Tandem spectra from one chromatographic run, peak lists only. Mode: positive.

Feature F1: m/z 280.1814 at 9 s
m/z	相対強度
121.0285	4.7
122.0316	3.5
149.0228	100.0
150.0262	99.5
205.0860	6.2
206.0887	18.5

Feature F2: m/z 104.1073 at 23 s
m/z	相対強度
58.0665	78.2
59.0740	9.8
60.0819	100.0
104.1042	97.6

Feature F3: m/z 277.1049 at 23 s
m/z	相対強度
112.8957	57.1
136.9412	2.9
277.1045	100.0

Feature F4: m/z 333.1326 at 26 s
m/z	相対強度
136.9399	100.0
234.9168	72.1
333.1321	48.7

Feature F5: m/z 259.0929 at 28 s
m/z	相対強度
94.9332	3.0
112.8958	1.1
124.1225	1.1
158.0159	4.4
188.1509	1.5
196.1364	1.0
198.9480	1.0
198.9664	1.4
224.1695	2.5
241.1468	3.4
242.1766	3.4
242.1969	1.1
243.1963	0.7
259.0942	100.0

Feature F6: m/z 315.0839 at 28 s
m/z	相対強度
136.9380	1.3
150.9761	1.8
194.9804	0.6
217.1066	2.5
233.0322	0.8
233.0815	1.0
237.2287	1.2
255.1192	0.7
297.1172	0.6
297.2442	1.0
298.2086	0.6
315.0829	100.0

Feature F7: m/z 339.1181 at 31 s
m/z	相対強度
112.8963	24.9
158.9963	6.8
207.0582	5.6
209.0565	4.2
219.0164	4.0
238.1593	7.2
257.1243	10.5
257.1482	8.2
278.9553	12.9
292.1113	4.0
321.2440	5.2
322.1765	50.5
322.2036	4.1
339.1219	100.0

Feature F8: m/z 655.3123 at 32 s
m/z	相対強度
280.2541	4.5
280.2676	5.5
330.1590	100.0
364.1205	26.7
399.2416	5.4
409.1594	5.3
414.2192	8.0
415.2242	7.3
416.2156	3.3
425.1396	22.9
426.1508	6.4
427.1424	5.0

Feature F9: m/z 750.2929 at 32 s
m/z	相対強度
364.1194	100.0
425.1364	25.4
750.2895	27.3

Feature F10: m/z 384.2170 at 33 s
m/z	相対強度
59.0624	13.5
88.1115	0.9
102.1305	0.8
141.0934	0.6
288.9478	1.0
302.1444	5.2
348.2707	1.0
349.2446	0.7
367.2687	4.3
367.2812	0.8
367.3275	0.8
384.2162	100.0

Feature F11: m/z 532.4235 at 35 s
m/z	相対強度
118.0437	2.6
118.0870	3.4
140.1416	8.4
157.1687	71.0
532.4211	100.0

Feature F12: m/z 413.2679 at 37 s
m/z	相対強度
88.1126	24.2
326.1663	1.1
338.1598	1.7
378.1982	6.1
396.2268	19.6
413.2668	100.0

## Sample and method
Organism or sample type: Mus musculus
This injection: time: 24 weeks of age; treatment: high-fat diet; strain: C57BL/6; material: dorsal root ganglia
Project: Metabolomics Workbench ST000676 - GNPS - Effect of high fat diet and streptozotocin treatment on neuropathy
